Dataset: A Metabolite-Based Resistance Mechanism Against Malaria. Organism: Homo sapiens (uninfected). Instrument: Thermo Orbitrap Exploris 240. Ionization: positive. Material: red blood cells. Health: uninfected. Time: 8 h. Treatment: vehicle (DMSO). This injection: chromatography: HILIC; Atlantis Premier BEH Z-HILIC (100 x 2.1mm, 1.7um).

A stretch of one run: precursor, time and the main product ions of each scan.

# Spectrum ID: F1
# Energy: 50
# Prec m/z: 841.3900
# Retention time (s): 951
ProductMz	Int.
530.295	76
637.338	78
654.357	77
767.454	100

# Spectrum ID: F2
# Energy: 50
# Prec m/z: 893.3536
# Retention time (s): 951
ProductMz	Int.
744.907	100

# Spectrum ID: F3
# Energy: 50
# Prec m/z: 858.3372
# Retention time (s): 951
ProductMz	Int.
98.936	28
110.071	100
120.081	35
129.103	81
287.344	26
703.955	33

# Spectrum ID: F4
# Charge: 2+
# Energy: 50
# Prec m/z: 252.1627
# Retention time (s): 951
ProductMz	Int.
56.049	5
56.392	2
58.065	9
60.081	7
67.054	6
82.065	4
84.044	8
84.081	100
85.065	7
85.084	3
100.076	28
100.592	3
102.055	5
117.102	30
124.547	2
127.087	3
129.102	13
130.087	5
133.615	9
146.043	2
169.097	11
183.149	5
192.899	2
220.647	3
228.171	7
234.152	3
243.158	6
252.165	12
329.220	4
357.215	4
374.236	3
375.225	16

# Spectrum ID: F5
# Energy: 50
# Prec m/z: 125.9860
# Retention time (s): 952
ProductMz	Int.
40.291	30
43.102	27
84.960	44
108.045	100

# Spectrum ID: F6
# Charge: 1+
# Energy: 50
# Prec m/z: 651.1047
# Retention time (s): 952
ProductMz	Int.
124.008	61
139.033	38
147.996	39
344.023	100
522.070	58
651.109	66

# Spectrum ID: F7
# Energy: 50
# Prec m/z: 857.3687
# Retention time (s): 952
ProductMz	Int.
725.935	100
854.019	77

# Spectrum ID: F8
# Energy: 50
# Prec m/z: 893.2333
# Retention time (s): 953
ProductMz	Int.
436.254	100

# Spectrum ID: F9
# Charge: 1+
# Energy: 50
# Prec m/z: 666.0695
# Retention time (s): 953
ProductMz	Int.
81.648	72
94.858	66
176.400	65
228.419	100

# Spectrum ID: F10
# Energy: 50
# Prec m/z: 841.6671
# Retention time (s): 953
ProductMz	Int.
767.458	100

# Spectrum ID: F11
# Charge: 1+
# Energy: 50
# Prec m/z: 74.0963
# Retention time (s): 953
ProductMz	Int.
46.065	11
74.096	100

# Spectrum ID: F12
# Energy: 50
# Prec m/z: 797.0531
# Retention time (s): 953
ProductMz	Int.
480.062	92
505.938	100

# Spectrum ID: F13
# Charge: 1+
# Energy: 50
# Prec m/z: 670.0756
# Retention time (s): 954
ProductMz	Int.
78.959	40
231.044	74
261.981	100
288.067	79
293.954	94
300.993	47
321.950	66
362.994	58
471.114	42
616.341	44
652.105	48

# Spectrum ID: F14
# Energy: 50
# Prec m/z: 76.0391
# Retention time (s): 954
ProductMz	Int.
44.388	52
58.254	43
74.231	52
76.039	100

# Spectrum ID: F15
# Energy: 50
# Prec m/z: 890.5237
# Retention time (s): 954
ProductMz	Int.
553.310	48
615.243	45
767.447	100

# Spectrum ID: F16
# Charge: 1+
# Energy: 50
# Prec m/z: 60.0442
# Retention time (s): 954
ProductMz	Int.
42.034	2
43.018	38
60.044	100

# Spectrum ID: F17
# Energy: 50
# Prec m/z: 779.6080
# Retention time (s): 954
ProductMz	Int.
725.932	100

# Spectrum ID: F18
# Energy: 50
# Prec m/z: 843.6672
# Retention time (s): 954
ProductMz	Int.
457.174	62
767.456	100

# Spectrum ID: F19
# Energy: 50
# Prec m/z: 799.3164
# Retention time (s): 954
ProductMz	Int.
786.177	79
796.638	100

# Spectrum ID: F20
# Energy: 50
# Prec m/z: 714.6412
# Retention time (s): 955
ProductMz	Int.
1201.109	77
3991.670	99
4096.329	100

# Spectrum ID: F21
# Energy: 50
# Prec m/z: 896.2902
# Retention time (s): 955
ProductMz	Int.
103.055	22
110.071	100
120.081	94
129.103	76

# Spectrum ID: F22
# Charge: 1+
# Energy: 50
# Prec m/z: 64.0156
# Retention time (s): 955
ProductMz	Int.
45.033	87
49.432	83
57.068	100

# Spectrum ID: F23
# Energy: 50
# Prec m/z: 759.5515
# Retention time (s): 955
ProductMz	Int.
413.585	98
725.227	100

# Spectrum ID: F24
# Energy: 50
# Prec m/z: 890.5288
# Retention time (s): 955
ProductMz	Int.
512.288	50
654.357	53
767.447	100
772.407	58
832.467	54

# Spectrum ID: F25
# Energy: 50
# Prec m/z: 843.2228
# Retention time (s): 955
ProductMz	Int.
503.770	86
510.086	82
829.443	100

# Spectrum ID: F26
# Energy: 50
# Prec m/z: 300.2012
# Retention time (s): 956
ProductMz	Int.
57.849	84
88.860	76
110.593	79
116.299	82
118.685	89
136.407	91
162.398	90
166.253	90
177.630	100
212.787	86
285.049	83

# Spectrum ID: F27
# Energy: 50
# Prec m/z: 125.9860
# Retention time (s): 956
ProductMz	Int.
52.370	25
86.563	27
108.044	100

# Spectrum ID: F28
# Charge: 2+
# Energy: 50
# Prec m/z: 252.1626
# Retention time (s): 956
ProductMz	Int.
68.341	37
69.821	45
79.093	46
84.081	100
110.261	42
114.274	38
151.796	37
265.947	36

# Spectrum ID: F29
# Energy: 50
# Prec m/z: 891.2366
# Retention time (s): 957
ProductMz	Int.
455.117	100
501.578	88

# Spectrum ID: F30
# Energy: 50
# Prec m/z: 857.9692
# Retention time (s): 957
ProductMz	Int.
435.130	76
503.739	74
557.931	70
563.673	79
571.869	74
576.230	82
628.928	75
660.372	74
694.491	82
711.886	80
806.838	88
807.970	100
850.460	81

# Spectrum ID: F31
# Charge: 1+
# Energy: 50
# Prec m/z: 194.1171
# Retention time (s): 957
ProductMz	Int.
58.065	44
107.049	31
135.044	100
194.118	65

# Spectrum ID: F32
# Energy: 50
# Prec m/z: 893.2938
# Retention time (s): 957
ProductMz	Int.
439.790	94
488.964	94
614.277	100

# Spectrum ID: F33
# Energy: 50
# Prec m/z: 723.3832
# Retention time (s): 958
ProductMz	Int.
520.184	100

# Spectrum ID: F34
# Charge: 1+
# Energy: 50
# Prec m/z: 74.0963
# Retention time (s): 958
ProductMz	Int.
46.065	11
74.096	100

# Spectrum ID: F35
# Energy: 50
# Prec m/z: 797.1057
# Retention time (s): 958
ProductMz	Int.
507.033	84
678.334	100

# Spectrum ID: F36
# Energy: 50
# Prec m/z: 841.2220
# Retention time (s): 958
ProductMz	Int.
654.362	100
767.448	93

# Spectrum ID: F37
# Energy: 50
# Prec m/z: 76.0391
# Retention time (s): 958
ProductMz	Int.
52.053	42
61.158	51
76.039	100

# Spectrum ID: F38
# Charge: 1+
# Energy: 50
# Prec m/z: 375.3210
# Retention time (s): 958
ProductMz	Int.
84.382	87
228.434	100
344.113	78
357.186	78

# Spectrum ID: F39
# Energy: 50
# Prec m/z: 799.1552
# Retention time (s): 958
ProductMz	Int.
797.906	100
5107.021	90

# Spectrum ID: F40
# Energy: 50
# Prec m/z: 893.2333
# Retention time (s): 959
ProductMz	Int.
457.711	82
474.852	90
613.342	94
614.925	100
